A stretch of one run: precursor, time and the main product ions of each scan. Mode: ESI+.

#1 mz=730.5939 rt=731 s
         m/z    Intensity
-------------------------
     730.592          100
     699.582            2

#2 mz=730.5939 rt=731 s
         m/z    Intensity
-------------------------
     730.592          100
     701.523            3
     699.574           30
     698.569           38
     666.544            8
     646.503            6
     644.622            5
     644.525            2
     614.525            5
     559.207            4
     522.470            6
     521.456           19
     477.307            3
     227.124           18

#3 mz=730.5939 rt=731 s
         m/z    Intensity
-------------------------
     699.573           57
     698.572           41
     684.935            3
     684.544           22
     670.561           18
     666.540           17
     614.508           14
     475.309           32
     238.180           42
     207.058           99
     157.100           29
      69.074           11
      57.034          100

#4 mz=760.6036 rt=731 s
         m/z    Intensity
-------------------------
     760.601           34
     729.598           28
     728.585           52
     681.529            3
     677.547            4
     675.539           26
     674.530          100
     644.533           20
     643.516           83
     637.274            8
     564.461           35
     535.446           28
     518.431           12
     500.385           24
     498.382           28
     453.358           46
     430.235           42
     406.331           29
     260.242           41
     208.102           28
     189.053           82
     167.068           65

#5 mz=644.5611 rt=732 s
         m/z    Intensity
-------------------------
     644.562          100
     589.287           35
     461.288           38
     388.283           35
     376.303            9
     374.268           98
     345.355           31
     257.221           25
     251.240           12
     224.161           51
     151.112           51
     133.086           48

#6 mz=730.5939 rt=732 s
         m/z    Intensity
-------------------------
     730.593          100
     714.570            2
     700.704            1
     700.551            2
     668.557            3
     465.350            1
     421.301            2
     337.231            3

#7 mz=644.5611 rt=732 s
         m/z    Intensity
-------------------------
     644.560          100
     629.564           15
     626.549            8
     506.436           14
     482.477           47
     375.280           18
     375.247           44
     374.270           20
     344.409            2
     344.355           65
     291.227           24
     287.198           22
     261.202           57
     196.135            9
     147.115           48

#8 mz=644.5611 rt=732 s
         m/z    Intensity
-------------------------
     378.285           17
     320.228           59
     302.216           17
     251.180           27
     236.162           71
     203.138           64
     195.168           19
     192.103           23
     177.124           30
     165.089           16
     151.111           33
      95.131            6
      95.114            5
      95.087          100
      71.085           58
      69.032           53

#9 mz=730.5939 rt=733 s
         m/z    Intensity
-------------------------
     730.596          100
     698.581            2
     461.324            3
     423.366            4
      97.063            4

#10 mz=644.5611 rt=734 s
         m/z    Intensity
-------------------------
     644.561          100
     626.697           14
     411.299           59
     375.265           47
     374.276           14
     135.116           21

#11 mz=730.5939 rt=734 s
         m/z    Intensity
-------------------------
     730.595          100
     712.602            6
     704.554            4
     698.571            6
     648.417            5
     631.495           12
     605.376            2
     493.383            2
     455.307            3
     399.265            8
     152.112            7

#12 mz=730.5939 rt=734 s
         m/z    Intensity
-------------------------
     730.596          100
     699.573            9
     698.561           24
     698.524            5
     668.557           16
     667.549           10
     589.503            7
     589.460           16
     562.450            6
     550.479            4
     545.343           18
     477.406           14
     477.322            5
     348.299            2
     348.247            7
     339.282           10
     319.227            2
     292.090           34
      95.009            9
      66.008            7

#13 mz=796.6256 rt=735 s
         m/z    Intensity
-------------------------
     796.622          100
     765.668            9
     764.608           24
     644.552           14
     642.585            6
     634.490            6
     605.492            8
     604.480           24
     590.467           32
     577.457           12
     576.497            6
     576.452           29
     523.460            7
     420.040            4

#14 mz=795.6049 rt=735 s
         m/z    Intensity
-------------------------
     793.693           20
     766.660           12
     766.612           30
     764.967            7
     764.630           35
     764.593          100
     763.603           52
     741.546           43
     709.443           71
     707.500           32
     635.498           86
     622.504           29
     313.264           97
     295.145           80

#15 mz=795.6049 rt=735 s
         m/z    Intensity
-------------------------
     764.587           44
     761.613           16
     738.463           22
     708.502            5
     708.152            4
     707.495           43
     676.477            6
     621.519            7
     620.515           11
     607.466           42
     606.517           25
     605.496            3
     604.484           39
     591.472           36
     590.476           79
     578.477           28
     577.023            1
     576.456           33
     301.186            5
     283.183            3
     184.073           30
     133.132            2
     133.085          100
      99.079            5

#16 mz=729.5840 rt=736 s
         m/z    Intensity
-------------------------
     729.589          100
     727.081           10
     713.576           25
     699.564           16
     628.525           10
     523.460           21
     385.322           44
     167.068           15

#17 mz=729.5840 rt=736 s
         m/z    Intensity
-------------------------
     712.576          100
     699.567           22
     698.584           43
     685.636           39
     669.570           21
     668.548           24
     645.505           65
     532.457           30
     476.338           40
     417.835            7
     417.296            9
     375.238           11
     375.212           57
     357.263           31
     309.272           14
     181.045           26

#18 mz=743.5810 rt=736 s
         m/z    Intensity
-------------------------
     711.598           95
     489.354           49
     265.163          100

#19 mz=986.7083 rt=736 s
         m/z    Intensity
-------------------------
     986.704          100
     968.681            4
     952.677           14
     930.635            2
     828.575            5
     817.570           11
     813.576            9
     784.016            2
     731.506           11
     656.423           14
     439.227            2
     385.156           11
     377.065            3

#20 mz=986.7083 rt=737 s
         m/z    Intensity
-------------------------
     986.709          100
     971.633           11
     969.689           11
     969.644            4
     968.632           20
     957.649            4
     956.564            6
     948.654            4
     926.633            6
     887.602            8
     884.586           15
     882.603            4
     858.586            3
     857.586            4
     841.643           12
     840.652            7
     795.611            6
     789.536           18
     773.594           11
     748.406            8
     719.427            8
     702.533            5
     697.525            9
     691.552           22
     673.509           17
     664.426           17
     631.464            3
     502.325            8
     473.286            8
     432.163            7
     377.263            5
     335.181           20
     304.257           21
     300.198            4
     239.236            3

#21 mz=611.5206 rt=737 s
         m/z    Intensity
-------------------------
     611.520          100
     311.292            9
      69.070           33

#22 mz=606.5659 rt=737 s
         m/z    Intensity
-------------------------
     606.557            4
     349.265            3
     283.243           17
     240.151           15
     239.147          100
     204.084           53
     133.084           19
      71.084            8

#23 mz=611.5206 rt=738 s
         m/z    Intensity
-------------------------
     611.522          100
     122.105           29

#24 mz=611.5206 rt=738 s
         m/z    Intensity
-------------------------
     611.519          100
     284.191            4
     254.295            1
     254.251           18
      85.071            1
      85.028           32

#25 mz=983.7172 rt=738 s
         m/z    Intensity
-------------------------
     953.663            9
     951.670          100
     908.645           48
     672.416           32
     439.169           47
     390.166           19

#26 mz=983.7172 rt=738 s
         m/z    Intensity
-------------------------
     969.654           37
     968.661           14
     953.717            9
     949.667            6
     923.632           21
     910.613           24
     878.613           57
     841.654           74
     840.651           74
     802.556           18
     783.530           44
     757.447           32
     730.579           22
     705.498           57
     700.262           35
     656.469           10
     647.483           31
     643.482           39
     624.376           13
     624.333           25
     549.479           33
     539.323           77
     519.389            4
     446.214           21
     336.122           69
     283.062           43
     222.114          100
     109.026           17
      69.070           51

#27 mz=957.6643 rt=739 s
         m/z    Intensity
-------------------------
     957.658          100
     912.667            9
     881.600            5
     845.583           25
     819.562           31
     706.249            7
     700.448           23
     676.522            3
     539.340           19
     195.114           18
     184.084           21

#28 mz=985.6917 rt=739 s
         m/z    Intensity
-------------------------
     973.869           12
     970.662           38
     970.120           58
     967.687           17
     953.778           65
     927.637           43
     884.631           64
     858.672           34
     841.384           12
     826.605           14
     729.472           20
     715.444          100
     701.496           88
     700.101           32
     629.469           11
     463.347           18
     335.141           33

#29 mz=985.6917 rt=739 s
         m/z    Intensity
-------------------------
     985.687           68
     970.672           42
     968.677           41
     956.751           21
     944.641           23
     942.642           28
     940.648           35
     927.650           86
     924.677           54
     888.576           46
     857.604           86
     837.573           40
     829.618           62
     816.602           36
     773.587           95
     753.568           28
     743.477           36
     715.466           58
     688.532           19
     661.448           36
     632.485           27
     632.303           90
     607.439           34
     601.407           12
     573.373           19
     557.376           17
     548.429           16
     547.466           60
     483.304           31
     477.204           16
     339.288          100
     297.127           41
     255.135           22
     178.098           19
     168.034           62
     107.048           74

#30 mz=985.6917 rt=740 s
         m/z    Intensity
-------------------------
     955.629            8
     950.500            8
     949.698            8
     912.551            6
     881.624           10
     872.574           13
     866.561            7
     843.578            9
     842.645            7
     841.661           30
     840.648          100
     826.630            6
     765.554            8
     763.555            7
     726.580           16
     703.421            6
     703.344           22
     617.510           11
     615.379           23
     600.506           16
     494.380           13
     465.245            9
     463.186           11
     450.300           10
     438.219           15
     436.176           10
     411.250            6
     411.124            7
     401.233            6
     349.230           19
     349.114           14
     273.106            6
     268.126           10
     172.068            9
      97.099           32
      85.099           10

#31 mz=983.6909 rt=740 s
         m/z    Intensity
-------------------------
     983.704          100
     949.677           32
     947.683           15
     925.605           25
     917.241           59
     896.659           30
     885.604           13
     827.595           34
     739.488           19
     691.530           29
     533.379           80
     523.472           24
     465.353           62
     316.241           39
     257.145           34
     177.114           21

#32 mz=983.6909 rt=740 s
         m/z    Intensity
-------------------------
     954.618           14
     949.708            5
     910.812           10
     906.656           28
     885.584            5
     854.637            4
     840.652           20
     833.544            9
     821.588           19
     814.541            7
     798.591           19
     773.550           24
     757.508           10
     745.544           80
     728.552           13
     709.504           12
     698.416           57
     695.442           46
     638.596           22
     604.505            5
     475.335           30
     475.236           13
     462.214            9
     449.291           27
     393.218           35
     391.239           21
     389.247            3
     389.161          100
     329.213           23
     322.143           20
     285.236           80
     221.153           69
     151.069           19
     118.084           32

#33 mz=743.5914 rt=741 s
         m/z    Intensity
-------------------------
     743.596           87
     714.572           39
     710.498           42
     631.492           16
     593.500          100
     592.492           27
     549.483           45
     536.274           40
     235.132           36
     109.062           59

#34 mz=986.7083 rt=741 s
         m/z    Intensity
-------------------------
     986.706          100
     971.712            1
     969.667            5
     954.656            1
     924.678            5
     911.651            3
     909.455            3
     885.663            1
     857.298            2
     841.962            2
     841.654            4
     840.644            1
     822.574            3
     785.576            1
     783.572            3
     742.556            1
     742.520            1
     740.590            4
     718.514            1
     717.515            1
     701.532            2
     690.504           12
     688.496            3
     671.471            3
     634.507            1
     553.394            5
     533.381            3
     451.196            4
     438.216            2
     380.131           11
     377.929            1
     336.141            4
     325.234            3
     316.161            2
     147.118            7
      85.065           12

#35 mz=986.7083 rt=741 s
         m/z    Intensity
-------------------------
     986.706           90
     968.698            9
     953.703           28
     913.615           21
     896.637           16
     894.656            9
     885.593           22
     844.657           11
     841.655           48
     840.654          100
     827.626           18
     826.616            9
     759.476           16
     743.572           16
     733.547            7
     733.457           11
     705.458           24
     669.427           11
     545.380           13
     501.350            7
     455.218            9
     437.212           18
     431.282           14
     427.176           15
     395.242           22
     387.215           12
     377.167           11
     359.159           23
     324.057           12
     319.146           12
     311.294           20
     281.140           11
     239.243            9
     215.107           42
      69.071            7
      55.017           35

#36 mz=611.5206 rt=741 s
         m/z    Intensity
-------------------------
     611.524          100
     595.575           12
     271.163           19
     177.025           34
     161.082           21

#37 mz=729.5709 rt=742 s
         m/z    Intensity
-------------------------
     729.574           69
     700.576           54
     666.527           32
     645.522           41
     571.502            5
     571.453           99
     475.335           67
     474.297           10
     447.275           11
     347.162           21
     184.072          100

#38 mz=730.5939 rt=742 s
         m/z    Intensity
-------------------------
     730.594          100
     714.598            6
     571.444            6
     523.733            1
     493.374           14

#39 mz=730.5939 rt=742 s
         m/z    Intensity
-------------------------
     730.600          100
     717.490            3
     645.548            3
     645.509            4
     629.499            6
     587.421           14
     493.387            6
     476.410            3
     433.334            5
     359.286            5
     211.057           20
     207.062           10

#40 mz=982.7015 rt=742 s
         m/z    Intensity
-------------------------
     982.706            8
     968.671           15
     964.768           28
     950.704           21
     897.604           11
     762.557           29
     725.568           39
     560.489            9
     413.082            6
     206.123          100

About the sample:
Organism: Tunicata
Acquired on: 6545 Q-TOF LC/MS
Preparation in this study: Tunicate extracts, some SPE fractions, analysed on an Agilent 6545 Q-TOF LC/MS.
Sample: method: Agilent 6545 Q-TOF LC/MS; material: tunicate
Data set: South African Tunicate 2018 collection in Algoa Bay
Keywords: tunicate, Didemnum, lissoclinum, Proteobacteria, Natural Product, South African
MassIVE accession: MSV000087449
